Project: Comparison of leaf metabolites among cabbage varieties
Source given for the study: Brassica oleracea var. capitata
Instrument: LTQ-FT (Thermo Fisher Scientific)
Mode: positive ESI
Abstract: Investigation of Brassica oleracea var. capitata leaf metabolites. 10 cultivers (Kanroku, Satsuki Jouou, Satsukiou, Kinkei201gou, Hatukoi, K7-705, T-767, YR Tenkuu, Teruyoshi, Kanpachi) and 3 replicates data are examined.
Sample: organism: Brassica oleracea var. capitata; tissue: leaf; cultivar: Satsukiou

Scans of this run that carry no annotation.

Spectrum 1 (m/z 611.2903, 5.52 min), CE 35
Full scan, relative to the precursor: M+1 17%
{449.190, 999}
{398.289, 933}
{448.234, 451}
{397.293, 419}
{578.227, 312}
{450.205, 180}
{399.260, 142}
{437.216, 129}
{195.150, 123}
{366.219, 116}
{369.181, 99}
{436.265, 82}
{579.284, 67}
{196.157, 64}
{236.203, 61}
{368.187, 60}
{365.277, 57}
{593.246, 50}
{237.127, 42}
{367.213, 35}
{592.258, 26}
{435.257, 26}
{381.251, 24}
{438.211, 21}
{224.162, 21}
{337.307, 20}
{174.206, 20}
{561.406, 20}

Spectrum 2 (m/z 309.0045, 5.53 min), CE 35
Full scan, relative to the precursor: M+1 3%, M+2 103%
{245.122, 999}
{281.007, 969}
{280.015, 499}
{267.030, 417}
{244.086, 404}
{266.003, 225}
{202.995, 187}
{201.982, 178}
{209.078, 157}
{246.070, 143}
{175.040, 85}
{175.946, 71}
{210.158, 66}
{282.003, 51}
{180.115, 32}
{239.000, 28}
{181.094, 27}
{237.981, 22}
{216.145, 18}
{223.002, 17}
{223.918, 11}
{240.141, 10}

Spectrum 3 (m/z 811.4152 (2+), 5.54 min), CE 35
{736.621, 999}
{680.099, 444}
{788.221, 196}
{737.562, 193}
{1164.568, 179}
{666.114, 147}
{722.618, 133}
{1165.623, 130}
{681.021, 120}
{793.343, 100}
{1065.438, 83}
{1221.598, 53}
{1066.469, 52}
{1222.610, 51}
{801.733, 50}
{994.385, 50}
{794.123, 42}
{788.965, 39}
{1166.606, 35}
{727.738, 35}
{439.083, 31}
{308.312, 31}
{723.482, 27}
{456.196, 27}
{728.359, 25}
{995.485, 25}
{1223.703, 24}
{538.322, 22}

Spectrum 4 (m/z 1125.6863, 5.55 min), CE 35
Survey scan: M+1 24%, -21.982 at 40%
{1066.602, 999}
{1067.625, 530}
{1106.618, 223}
{1107.668, 138}
{995.660, 67}
{1096.633, 39}
{996.665, 37}
{1038.720, 31}
{1039.681, 22}
{1097.678, 19}
{864.552, 15}
{1062.709, 15}
{899.600, 13}
{994.910, 12}

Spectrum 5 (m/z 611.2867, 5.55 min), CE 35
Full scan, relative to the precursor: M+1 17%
{449.199, 999}
{398.227, 931}
{397.211, 472}
{448.209, 417}
{578.282, 280}
{450.166, 265}
{399.303, 221}
{195.096, 168}
{437.149, 148}
{366.208, 135}
{369.269, 102}
{579.246, 92}
{436.284, 77}
{365.310, 72}
{368.204, 68}
{236.184, 60}
{196.187, 56}
{435.438, 54}
{593.366, 54}
{237.262, 48}
{592.202, 35}
{414.376, 28}
{561.239, 27}
{367.282, 26}
{577.663, 26}
{174.147, 25}
{370.340, 23}
{323.159, 22}

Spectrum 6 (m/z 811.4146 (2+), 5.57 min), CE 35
{736.579, 999}
{680.489, 283}
{679.864, 262}
{788.134, 213}
{1164.604, 179}
{737.421, 164}
{666.043, 134}
{722.667, 117}
{1165.578, 95}
{793.265, 75}
{1221.678, 73}
{1065.406, 70}
{1222.656, 57}
{789.003, 54}
{801.796, 51}
{1066.469, 36}
{994.394, 36}
{308.220, 34}
{794.142, 32}
{727.664, 31}
{1166.521, 26}
{666.970, 22}
{1223.538, 19}
{995.394, 18}
{723.516, 18}
{728.353, 18}
{681.617, 18}
{538.397, 17}

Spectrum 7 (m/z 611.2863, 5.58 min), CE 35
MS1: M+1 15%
{449.232, 999}
{398.245, 874}
{448.215, 396}
{397.228, 387}
{578.282, 260}
{450.185, 228}
{399.353, 188}
{437.180, 137}
{195.152, 110}
{366.217, 88}
{369.236, 85}
{579.283, 78}
{436.167, 64}
{365.315, 63}
{236.215, 58}
{196.151, 55}
{368.178, 48}
{237.229, 46}
{593.191, 39}
{367.215, 36}
{592.243, 35}
{438.225, 28}
{435.175, 27}
{337.239, 24}
{224.238, 20}
{349.304, 19}
{381.332, 19}
{561.247, 18}

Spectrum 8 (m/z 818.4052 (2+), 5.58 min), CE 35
{786.360, 999}
{680.060, 789}
{736.341, 613}
{787.041, 576}
{1164.525, 572}
{777.732, 470}
{778.479, 313}
{736.976, 299}
{1165.469, 230}
{1065.526, 189}
{994.368, 169}
{801.595, 165}
{665.797, 151}
{1221.597, 147}
{800.912, 144}
{722.407, 135}
{744.336, 125}
{1222.507, 116}
{666.466, 109}
{472.386, 107}
{642.363, 103}
{688.003, 103}
{1066.562, 99}
{808.357, 98}
{571.188, 84}
{744.959, 77}
{1358.621, 75}
{735.708, 70}

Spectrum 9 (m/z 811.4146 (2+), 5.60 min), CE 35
{736.682, 999}
{680.284, 580}
{737.491, 238}
{1165.567, 140}
{1164.518, 137}
{722.588, 136}
{788.306, 133}
{666.166, 125}
{793.700, 119}
{1066.534, 67}
{1221.646, 57}
{1065.487, 51}
{995.438, 50}
{723.632, 49}
{1222.657, 45}
{727.774, 42}
{666.925, 41}
{308.312, 40}
{681.365, 36}
{1166.732, 36}
{728.543, 34}
{801.924, 33}
{789.287, 31}
{1223.568, 30}
{994.379, 26}
{456.219, 26}
{794.462, 26}
{1136.745, 24}

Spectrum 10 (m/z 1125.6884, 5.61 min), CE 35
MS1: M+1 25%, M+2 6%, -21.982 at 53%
{1067.631, 999}
{1066.573, 887}
{1107.651, 269}
{1106.608, 193}
{996.602, 69}
{995.643, 61}
{1039.620, 38}
{1097.725, 36}
{1096.698, 30}
{1038.633, 26}
{864.502, 21}
{1063.735, 17}
{899.628, 15}
{900.598, 13}
{950.722, 12}
{994.523, 11}
{1062.661, 11}

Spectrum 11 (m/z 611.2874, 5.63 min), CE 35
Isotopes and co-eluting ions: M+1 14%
{449.252, 999}
{398.262, 860}
{448.224, 431}
{397.244, 367}
{450.205, 264}
{578.409, 228}
{399.282, 188}
{437.229, 131}
{195.131, 126}
{366.281, 110}
{579.319, 98}
{369.293, 89}
{436.295, 87}
{196.109, 83}
{365.316, 56}
{368.282, 56}
{236.178, 53}
{577.772, 50}
{367.365, 48}
{593.285, 45}
{237.243, 41}
{438.269, 30}
{174.192, 27}
{592.253, 27}
{224.182, 27}
{561.266, 22}
{405.253, 21}
{414.377, 18}

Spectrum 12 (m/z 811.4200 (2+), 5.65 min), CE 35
{736.584, 999}
{680.089, 528}
{737.441, 181}
{1164.599, 160}
{666.138, 159}
{787.834, 135}
{722.708, 134}
{788.570, 125}
{1165.606, 105}
{680.943, 86}
{793.044, 78}
{1221.598, 69}
{1065.488, 66}
{801.761, 53}
{794.059, 51}
{1222.653, 47}
{1066.524, 46}
{994.330, 31}
{728.305, 31}
{1166.590, 31}
{667.006, 25}
{456.298, 23}
{727.417, 22}
{308.257, 22}
{723.503, 21}
{780.342, 20}
{671.621, 17}
{995.447, 17}

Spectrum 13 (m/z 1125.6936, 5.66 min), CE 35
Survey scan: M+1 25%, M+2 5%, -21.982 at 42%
{1067.681, 999}
{1066.769, 958}
{1107.637, 293}
{1106.635, 205}
{1065.916, 100}
{996.726, 77}
{995.740, 56}
{1039.663, 40}
{1096.737, 38}
{1097.780, 37}
{864.556, 27}
{995.003, 26}
{1063.820, 26}
{1038.647, 26}
{865.505, 17}
{1068.553, 12}
{950.755, 11}
{949.733, 11}
{899.567, 11}
{1062.639, 11}

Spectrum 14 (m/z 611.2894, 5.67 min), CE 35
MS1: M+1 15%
{449.235, 999}
{398.214, 815}
{448.287, 446}
{397.252, 405}
{450.207, 261}
{399.241, 258}
{578.305, 254}
{195.085, 149}
{437.211, 133}
{579.305, 104}
{366.264, 103}
{436.317, 91}
{369.321, 80}
{368.262, 68}
{236.264, 66}
{196.143, 65}
{365.224, 58}
{593.204, 47}
{435.379, 41}
{370.250, 37}
{438.277, 35}
{592.203, 30}
{381.221, 28}
{367.185, 28}
{237.166, 26}
{577.674, 25}
{174.081, 23}
{224.203, 22}

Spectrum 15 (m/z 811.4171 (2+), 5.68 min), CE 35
{736.701, 999}
{680.221, 479}
{737.478, 306}
{788.411, 227}
{1165.591, 165}
{1164.540, 144}
{680.996, 136}
{722.742, 133}
{666.462, 106}
{793.690, 92}
{1222.585, 65}
{1065.579, 52}
{1166.577, 50}
{801.937, 49}
{665.725, 48}
{1221.572, 47}
{727.992, 45}
{1066.520, 44}
{723.501, 42}
{994.449, 39}
{794.402, 32}
{308.203, 25}
{1223.552, 25}
{995.446, 23}
{1067.434, 22}
{780.241, 22}
{439.210, 22}
{793.041, 20}

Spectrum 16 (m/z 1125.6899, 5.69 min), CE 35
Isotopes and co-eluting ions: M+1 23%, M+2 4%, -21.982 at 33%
{1066.643, 999}
{1067.645, 808}
{1106.637, 228}
{1107.658, 190}
{995.593, 75}
{996.621, 67}
{1096.575, 35}
{1097.696, 35}
{1039.668, 29}
{1038.667, 27}
{864.557, 18}
{900.629, 15}
{950.689, 12}
{1062.719, 12}
{994.641, 10}

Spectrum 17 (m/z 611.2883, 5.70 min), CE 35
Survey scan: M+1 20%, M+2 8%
{449.189, 999}
{398.235, 842}
{448.207, 402}
{397.246, 384}
{450.215, 240}
{578.242, 239}
{399.234, 184}
{195.079, 134}
{366.276, 121}
{437.223, 114}
{436.262, 88}
{369.248, 83}
{579.341, 82}
{196.169, 65}
{236.102, 60}
{368.355, 58}
{365.260, 41}
{367.272, 41}
{593.348, 39}
{237.181, 36}
{592.306, 34}
{438.221, 32}
{174.104, 27}
{370.211, 21}
{224.240, 21}
{435.261, 20}
{337.226, 16}
{225.176, 16}

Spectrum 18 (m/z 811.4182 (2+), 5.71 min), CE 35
{737.028, 999}
{680.100, 715}
{736.307, 597}
{788.726, 235}
{1164.532, 183}
{722.658, 176}
{1165.557, 168}
{666.496, 144}
{787.901, 134}
{680.965, 129}
{793.679, 128}
{1065.514, 93}
{1221.593, 90}
{1066.522, 80}
{1222.602, 76}
{801.919, 70}
{1166.697, 65}
{727.789, 61}
{665.812, 51}
{723.531, 48}
{308.336, 40}
{994.432, 38}
{538.230, 37}
{1223.635, 37}
{995.468, 36}
{737.999, 30}
{1067.506, 30}
{792.794, 26}

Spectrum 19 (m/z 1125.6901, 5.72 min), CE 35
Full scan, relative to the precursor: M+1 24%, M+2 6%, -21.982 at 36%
{1066.771, 999}
{1067.687, 940}
{1107.639, 282}
{1066.047, 250}
{1106.637, 223}
{995.518, 89}
{996.583, 65}
{1097.639, 51}
{1038.556, 43}
{1096.669, 41}
{1039.636, 35}
{1063.764, 27}
{864.510, 24}
{899.513, 21}
{949.396, 18}
{900.507, 16}
{1062.730, 16}
{950.551, 13}
{865.464, 12}

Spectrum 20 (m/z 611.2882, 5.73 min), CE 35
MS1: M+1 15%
{449.249, 999}
{398.218, 894}
{397.201, 400}
{450.325, 376}
{448.242, 366}
{399.271, 245}
{578.271, 235}
{437.231, 157}
{579.259, 148}
{195.074, 136}
{369.299, 119}
{366.185, 108}
{196.106, 85}
{436.287, 73}
{365.290, 68}
{236.133, 62}
{368.232, 53}
{592.283, 42}
{174.147, 36}
{237.132, 34}
{367.242, 34}
{593.211, 28}
{438.321, 27}
{337.178, 27}
{435.409, 26}
{405.110, 22}
{370.138, 22}
{224.078, 21}

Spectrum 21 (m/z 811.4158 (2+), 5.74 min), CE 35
{736.303, 999}
{737.021, 963}
{680.109, 808}
{788.161, 315}
{1164.539, 269}
{722.659, 214}
{666.101, 209}
{1165.558, 165}
{680.947, 146}
{1065.501, 127}
{793.227, 111}
{1221.590, 95}
{801.729, 86}
{1222.583, 80}
{1066.472, 67}
{994.449, 60}
{794.039, 57}
{728.204, 55}
{1166.572, 53}
{788.980, 52}
{727.414, 47}
{308.278, 43}
{995.425, 37}
{456.249, 34}
{1223.536, 34}
{667.117, 33}
{723.507, 33}
{538.410, 26}

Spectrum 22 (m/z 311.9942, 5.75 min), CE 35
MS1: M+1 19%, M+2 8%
{284.068, 999}
{246.067, 560}
{269.910, 502}
{248.075, 289}
{203.969, 174}
{247.116, 151}
{283.025, 86}
{206.051, 81}
{211.147, 75}
{176.973, 60}
{245.260, 48}
{210.113, 41}
{249.055, 36}
{209.142, 36}
{179.073, 32}
{208.149, 25}
{242.124, 22}
{227.069, 21}
{281.999, 19}
{204.901, 17}
{218.138, 14}
{268.066, 14}
{202.176, 12}

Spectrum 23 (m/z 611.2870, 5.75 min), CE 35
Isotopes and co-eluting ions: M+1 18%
{449.213, 999}
{398.272, 861}
{397.346, 478}
{448.200, 444}
{578.233, 310}
{450.167, 228}
{399.236, 193}
{195.071, 118}
{437.166, 109}
{369.291, 107}
{579.335, 104}
{366.215, 89}
{436.158, 71}
{196.168, 65}
{368.266, 58}
{365.285, 56}
{236.160, 53}
{593.284, 46}
{367.273, 45}
{237.096, 37}
{592.339, 32}
{174.179, 29}
{224.176, 28}
{435.290, 25}
{438.181, 23}
{414.286, 21}
{349.416, 18}
{338.206, 17}

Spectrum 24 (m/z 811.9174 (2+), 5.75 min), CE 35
{736.975, 999}
{680.220, 324}
{681.030, 275}
{788.700, 190}
{1165.530, 165}
{722.841, 98}
{737.887, 91}
{1166.584, 83}
{794.222, 71}
{666.249, 67}
{667.050, 65}
{1164.634, 64}
{723.721, 48}
{802.383, 45}
{1066.474, 42}
{727.935, 42}
{1222.563, 40}
{793.451, 39}
{789.598, 39}
{1067.503, 39}
{728.767, 37}
{995.490, 30}
{308.242, 28}
{1223.637, 27}
{780.621, 26}
{1065.490, 24}
{1167.562, 21}
{996.481, 20}

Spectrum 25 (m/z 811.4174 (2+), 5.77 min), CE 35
{736.412, 999}
{737.037, 879}
{680.073, 708}
{788.179, 290}
{1164.531, 236}
{666.088, 200}
{1165.599, 174}
{722.639, 154}
{793.539, 127}
{681.015, 110}
{1221.576, 109}
{1065.469, 108}
{1222.613, 71}
{801.787, 70}
{994.479, 62}
{1066.481, 53}
{727.596, 50}
{788.987, 48}
{1166.667, 43}
{728.298, 40}
{792.767, 35}
{308.239, 35}
{723.520, 35}
{439.267, 30}
{995.533, 29}
{671.544, 28}
{456.283, 26}
{802.410, 25}

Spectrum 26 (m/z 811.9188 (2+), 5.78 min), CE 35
{737.449, 999}
{736.733, 986}
{680.260, 614}
{681.034, 390}
{788.625, 296}
{1165.606, 237}
{666.473, 212}
{1166.607, 165}
{1164.650, 126}
{722.862, 121}
{1222.495, 113}
{793.791, 107}
{723.569, 106}
{1066.510, 103}
{802.284, 102}
{728.496, 92}
{1223.553, 70}
{789.453, 62}
{794.657, 61}
{995.494, 54}
{1067.536, 47}
{308.139, 44}
{727.759, 38}
{1065.608, 37}
{1167.517, 35}
{1221.550, 33}
{996.457, 25}
{538.492, 25}

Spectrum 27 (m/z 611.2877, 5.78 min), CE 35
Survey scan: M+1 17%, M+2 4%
{449.269, 999}
{398.310, 893}
{448.295, 425}
{397.301, 377}
{578.318, 282}
{450.241, 155}
{195.123, 135}
{399.281, 130}
{437.210, 127}
{366.289, 118}
{369.199, 93}
{579.331, 70}
{436.250, 70}
{365.352, 65}
{368.252, 59}
{196.111, 58}
{236.218, 54}
{593.246, 50}
{237.293, 38}
{367.242, 28}
{592.253, 26}
{438.227, 26}
{577.610, 26}
{435.345, 23}
{224.263, 22}
{174.116, 21}
{337.257, 19}
{414.298, 17}

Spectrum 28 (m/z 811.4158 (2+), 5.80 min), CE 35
{736.609, 999}
{680.121, 472}
{788.189, 202}
{737.509, 160}
{1164.566, 141}
{1165.571, 121}
{722.668, 113}
{666.103, 100}
{680.884, 76}
{793.592, 74}
{1065.504, 73}
{1221.643, 63}
{801.729, 52}
{1222.644, 50}
{727.622, 43}
{1066.501, 38}
{1166.599, 32}
{789.201, 31}
{723.538, 26}
{666.821, 26}
{792.873, 26}
{994.378, 25}
{995.418, 22}
{456.239, 19}
{308.178, 19}
{1223.645, 16}
{1358.635, 16}
{802.366, 16}

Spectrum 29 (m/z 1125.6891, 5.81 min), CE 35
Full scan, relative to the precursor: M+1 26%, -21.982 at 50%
{1066.587, 999}
{1067.614, 904}
{1107.678, 239}
{1106.659, 228}
{995.563, 63}
{996.576, 54}
{1039.683, 41}
{1096.683, 34}
{1038.572, 31}
{1097.627, 30}
{864.445, 26}
{949.633, 14}
{994.736, 13}
{1063.651, 13}
{865.596, 13}
{950.635, 13}
{1062.658, 12}

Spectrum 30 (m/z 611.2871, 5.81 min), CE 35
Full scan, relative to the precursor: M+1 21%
{449.230, 999}
{398.285, 741}
{448.242, 398}
{397.251, 396}
{450.356, 324}
{578.324, 269}
{399.387, 253}
{579.394, 132}
{366.319, 114}
{195.099, 111}
{437.289, 110}
{369.218, 92}
{436.283, 72}
{196.086, 70}
{368.235, 53}
{236.192, 50}
{367.284, 47}
{365.303, 46}
{438.244, 39}
{237.287, 35}
{593.331, 33}
{592.334, 29}
{349.081, 23}
{435.245, 22}
{594.306, 19}
{370.316, 19}
{561.248, 19}
{338.169, 19}

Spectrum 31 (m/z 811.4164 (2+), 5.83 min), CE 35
{736.663, 999}
{680.150, 508}
{737.411, 181}
{788.062, 161}
{1165.615, 141}
{722.711, 137}
{1164.496, 133}
{666.142, 119}
{789.071, 85}
{681.051, 71}
{793.825, 66}
{1222.578, 64}
{793.179, 59}
{1066.555, 54}
{1065.462, 51}
{1221.489, 48}
{1166.680, 41}
{723.466, 39}
{727.666, 37}
{728.445, 34}
{667.016, 33}
{994.478, 30}
{802.277, 29}
{308.173, 28}
{995.492, 27}
{1223.581, 24}
{538.183, 24}
{1067.667, 21}

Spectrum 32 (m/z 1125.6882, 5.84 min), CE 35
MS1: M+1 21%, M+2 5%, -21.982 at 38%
{1066.685, 999}
{1067.647, 747}
{1106.607, 257}
{1107.728, 181}
{1065.941, 121}
{996.574, 64}
{995.619, 58}
{1038.663, 34}
{1096.552, 29}
{1097.667, 28}
{1039.645, 28}
{864.479, 20}
{899.647, 17}
{1062.595, 13}
{865.617, 13}
{994.984, 13}
{1063.712, 13}

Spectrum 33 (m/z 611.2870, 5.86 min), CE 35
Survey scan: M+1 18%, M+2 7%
{449.266, 999}
{398.284, 867}
{397.268, 395}
{448.259, 385}
{578.261, 264}
{450.323, 184}
{399.262, 159}
{437.291, 143}
{195.111, 132}
{366.261, 118}
{369.219, 95}
{579.316, 76}
{436.236, 70}
{196.208, 58}
{365.293, 53}
{368.246, 52}
{593.285, 45}
{236.219, 38}
{592.290, 30}
{367.259, 30}
{237.192, 29}
{337.220, 22}
{561.132, 20}
{438.227, 19}
{174.174, 18}
{414.302, 17}
{435.250, 17}
{192.172, 16}

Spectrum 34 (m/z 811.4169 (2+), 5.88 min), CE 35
{736.986, 999}
{680.173, 420}
{736.312, 208}
{680.995, 193}
{788.499, 187}
{1165.578, 160}
{722.956, 151}
{666.243, 146}
{1164.794, 100}
{728.088, 80}
{1066.594, 71}
{793.657, 59}
{1065.485, 57}
{1222.655, 56}
{1166.611, 55}
{737.964, 41}
{794.461, 37}
{787.799, 35}
{667.123, 34}
{1221.698, 32}
{764.289, 29}
{995.566, 26}
{1223.644, 24}
{802.481, 23}
{994.627, 22}
{438.946, 20}
{308.183, 19}
{801.599, 17}

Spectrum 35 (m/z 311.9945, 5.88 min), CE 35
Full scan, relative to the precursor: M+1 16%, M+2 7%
{283.921, 999}
{246.072, 491}
{269.931, 466}
{248.099, 264}
{204.047, 167}
{247.085, 110}
{206.073, 88}
{211.042, 55}
{177.002, 47}
{210.107, 37}
{268.973, 35}
{245.115, 34}
{179.008, 31}
{249.086, 30}
{209.215, 26}
{208.139, 23}
{180.183, 18}
{182.084, 18}
{242.149, 17}
{227.083, 17}
{204.992, 13}
{282.012, 12}

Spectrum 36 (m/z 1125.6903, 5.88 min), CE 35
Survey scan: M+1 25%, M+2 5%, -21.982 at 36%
{1066.574, 999}
{1067.575, 834}
{1107.673, 230}
{1106.681, 214}
{995.617, 81}
{996.656, 52}
{1097.734, 40}
{1038.544, 39}
{1039.684, 35}
{1096.597, 30}
{864.472, 22}
{900.708, 15}
{1063.700, 14}
{898.758, 13}
{899.572, 13}
{950.472, 13}
{865.489, 12}
{863.403, 12}
{1068.824, 11}

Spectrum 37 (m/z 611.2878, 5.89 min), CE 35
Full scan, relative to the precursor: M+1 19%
{449.255, 999}
{398.292, 914}
{448.207, 450}
{397.263, 412}
{578.274, 297}
{450.354, 205}
{399.357, 196}
{195.169, 153}
{437.218, 146}
{366.258, 115}
{369.192, 89}
{579.301, 85}
{436.234, 69}
{368.254, 69}
{365.238, 65}
{367.240, 52}
{196.178, 50}
{593.273, 48}
{236.259, 45}
{592.435, 31}
{237.285, 28}
{438.243, 23}
{337.162, 21}
{561.246, 20}
{435.149, 19}
{175.130, 19}
{381.220, 19}
{405.171, 18}

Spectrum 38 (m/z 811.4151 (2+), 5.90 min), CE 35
{736.615, 999}
{680.513, 323}
{679.806, 276}
{737.450, 196}
{1164.521, 157}
{788.543, 153}
{722.619, 125}
{1165.499, 108}
{666.546, 103}
{787.816, 98}
{793.157, 78}
{1065.490, 70}
{1221.523, 66}
{665.800, 64}
{727.704, 52}
{1222.562, 52}
{801.653, 50}
{1066.459, 43}
{794.033, 38}
{994.433, 35}
{308.281, 34}
{1166.561, 34}
{728.528, 26}
{723.390, 24}
{995.495, 23}
{456.329, 19}
{1223.659, 17}
{439.203, 16}

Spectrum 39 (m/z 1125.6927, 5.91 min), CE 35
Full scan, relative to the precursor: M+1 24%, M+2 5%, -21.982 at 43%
{1066.591, 999}
{1067.637, 662}
{1106.649, 233}
{1107.698, 171}
{995.610, 64}
{996.595, 43}
{1096.627, 31}
{1038.618, 27}
{1039.668, 24}
{1097.733, 22}
{899.595, 18}
{864.568, 18}
{1062.778, 12}
{865.672, 12}
{863.529, 12}
{994.759, 11}
{900.651, 11}
{1063.783, 11}

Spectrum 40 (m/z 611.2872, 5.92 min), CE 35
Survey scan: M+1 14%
{450.223, 999}
{449.278, 949}
{398.265, 748}
{399.267, 723}
{397.293, 396}
{448.235, 334}
{579.277, 326}
{578.437, 159}
{195.088, 152}
{437.166, 132}
{438.167, 119}
{369.214, 110}
{367.211, 107}
{366.237, 104}
{436.218, 87}
{196.099, 87}
{370.267, 79}
{236.180, 71}
{368.190, 63}
{365.290, 61}
{237.236, 60}
{197.199, 54}
{593.224, 49}
{594.273, 46}
{337.235, 34}
{435.232, 30}
{175.226, 26}
{225.192, 22}

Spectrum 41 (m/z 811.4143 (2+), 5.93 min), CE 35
{736.593, 999}
{680.076, 442}
{737.477, 175}
{788.143, 152}
{722.651, 117}
{1164.573, 110}
{1165.581, 96}
{681.003, 84}
{793.586, 76}
{666.513, 72}
{665.785, 69}
{1065.442, 61}
{728.014, 54}
{1222.589, 47}
{1221.572, 46}
{801.776, 39}
{994.456, 38}
{1066.455, 31}
{789.001, 26}
{1166.536, 25}
{308.144, 21}
{792.713, 21}
{723.610, 21}
{995.454, 20}
{438.984, 19}
{456.307, 18}
{780.268, 16}
{671.106, 16}

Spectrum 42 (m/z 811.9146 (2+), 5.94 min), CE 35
{736.976, 999}
{680.224, 347}
{788.562, 182}
{1165.556, 152}
{681.053, 151}
{737.938, 92}
{722.812, 87}
{666.261, 82}
{793.767, 70}
{802.232, 69}
{1164.578, 63}
{1066.516, 55}
{1222.601, 52}
{1166.620, 50}
{728.117, 48}
{723.584, 46}
{667.018, 35}
{1221.596, 33}
{1065.513, 30}
{1223.554, 28}
{995.471, 26}
{789.436, 25}
{1067.510, 24}
{794.573, 23}
{308.196, 19}
{456.280, 19}
{994.450, 17}
{672.005, 15}

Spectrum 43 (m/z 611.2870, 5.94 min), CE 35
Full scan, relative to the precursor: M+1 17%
{449.231, 999}
{398.311, 870}
{448.253, 432}
{397.313, 403}
{578.264, 303}
{450.197, 161}
{437.207, 139}
{399.359, 134}
{195.145, 128}
{366.311, 111}
{369.261, 85}
{579.273, 64}
{436.239, 63}
{196.155, 62}
{368.353, 57}
{365.306, 55}
{236.266, 54}
{593.195, 44}
{367.300, 33}
{592.194, 28}
{435.274, 27}
{174.203, 24}
{438.294, 21}
{224.192, 20}
{349.328, 18}
{414.436, 17}
{337.252, 17}
{561.311, 16}

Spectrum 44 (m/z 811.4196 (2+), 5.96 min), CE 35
{736.604, 999}
{680.089, 477}
{788.121, 206}
{737.504, 155}
{1164.575, 152}
{722.649, 125}
{1165.544, 111}
{666.172, 109}
{1221.637, 67}
{681.007, 66}
{1222.595, 61}
{1065.482, 58}
{728.028, 53}
{793.686, 52}
{1066.509, 44}
{792.925, 42}
{801.785, 39}
{994.441, 35}
{1166.625, 32}
{788.970, 30}
{308.186, 28}
{723.518, 21}
{538.358, 20}
{780.496, 19}
{456.192, 18}
{995.526, 18}
{727.352, 18}
{794.428, 16}

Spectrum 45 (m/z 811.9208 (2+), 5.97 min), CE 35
{736.773, 999}
{737.524, 468}
{680.202, 460}
{680.997, 252}
{788.559, 236}
{1165.577, 192}
{666.220, 129}
{722.811, 115}
{793.723, 103}
{1222.556, 91}
{802.282, 90}
{1164.562, 89}
{1166.519, 80}
{723.545, 73}
{1066.501, 70}
{794.640, 64}
{728.240, 57}
{666.920, 43}
{1065.505, 42}
{1223.556, 39}
{995.439, 38}
{1067.512, 32}
{789.537, 32}
{1221.590, 31}
{994.427, 26}
{1359.438, 24}
{308.146, 23}
{672.051, 20}

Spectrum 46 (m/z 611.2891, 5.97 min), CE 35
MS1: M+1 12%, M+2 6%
{449.246, 999}
{398.327, 916}
{448.234, 397}
{397.320, 376}
{450.219, 276}
{578.304, 255}
{399.255, 204}
{437.176, 147}
{195.115, 133}
{366.211, 111}
{369.157, 78}
{579.318, 77}
{436.151, 76}
{196.190, 69}
{236.212, 60}
{365.175, 57}
{368.169, 54}
{367.270, 51}
{237.207, 46}
{593.346, 38}
{438.154, 34}
{592.298, 28}
{577.399, 24}
{224.155, 24}
{435.217, 23}
{370.184, 23}
{337.209, 22}
{381.139, 19}

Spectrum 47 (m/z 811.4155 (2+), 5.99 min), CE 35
{736.602, 999}
{680.462, 282}
{679.741, 221}
{788.218, 217}
{737.428, 157}
{1164.562, 155}
{722.673, 123}
{666.102, 122}
{1165.588, 108}
{793.748, 88}
{1065.624, 87}
{1221.586, 64}
{801.753, 55}
{1222.597, 42}
{727.629, 37}
{994.425, 33}
{728.520, 31}
{1166.622, 30}
{1066.589, 28}
{308.213, 23}
{723.413, 23}
{995.495, 23}
{792.789, 23}
{456.391, 19}
{681.583, 16}
{421.270, 16}
{1223.651, 15}
{439.336, 15}

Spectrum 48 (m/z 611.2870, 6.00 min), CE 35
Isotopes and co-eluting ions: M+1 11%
{449.185, 999}
{398.260, 934}
{448.197, 421}
{397.256, 417}
{578.217, 285}
{450.247, 261}
{399.267, 249}
{437.142, 179}
{195.103, 157}
{366.205, 137}
{579.286, 120}
{369.233, 88}
{368.238, 80}
{196.199, 68}
{365.221, 65}
{436.171, 58}
{593.312, 58}
{367.288, 52}
{438.265, 44}
{236.190, 43}
{435.342, 42}
{237.120, 34}
{174.147, 31}
{592.309, 24}
{192.076, 22}
{594.211, 22}
{370.255, 20}
{225.129, 20}

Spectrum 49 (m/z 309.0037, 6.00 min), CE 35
{280.995, 999}
{245.099, 989}
{280.068, 819}
{244.084, 625}
{267.027, 405}
{201.980, 334}
{265.961, 255}
{203.049, 201}
{209.121, 159}
{246.119, 133}
{174.980, 115}
{210.134, 84}
{176.106, 59}
{208.158, 54}
{181.148, 38}
{180.064, 31}
{238.007, 30}
{216.013, 27}
{217.100, 20}
{239.033, 19}
{223.082, 18}
{240.138, 16}
{282.007, 12}

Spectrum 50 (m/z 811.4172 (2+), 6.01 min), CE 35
{737.008, 999}
{736.336, 897}
{680.077, 766}
{788.121, 328}
{1164.595, 271}
{722.685, 211}
{1165.558, 182}
{681.023, 138}
{793.188, 125}
{1065.449, 124}
{666.547, 115}
{1221.585, 111}
{665.796, 101}
{1066.553, 80}
{801.771, 76}
{788.972, 74}
{1222.612, 69}
{794.082, 66}
{728.041, 66}
{994.379, 53}
{723.505, 48}
{308.186, 43}
{1166.602, 41}
{671.399, 34}
{456.283, 34}
{1223.593, 29}
{995.630, 29}
{538.458, 28}

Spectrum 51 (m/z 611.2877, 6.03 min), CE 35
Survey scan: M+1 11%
{449.224, 999}
{398.285, 952}
{448.269, 441}
{397.289, 430}
{578.227, 285}
{450.171, 176}
{399.264, 146}
{195.057, 126}
{366.234, 117}
{437.181, 116}
{436.305, 80}
{369.242, 77}
{236.151, 75}
{579.326, 74}
{368.355, 57}
{365.225, 57}
{196.181, 53}
{593.272, 47}
{237.242, 35}
{367.411, 33}
{337.251, 30}
{435.197, 30}
{592.270, 27}
{381.289, 25}
{224.130, 24}
{438.216, 22}
{581.151, 16}
{561.389, 15}
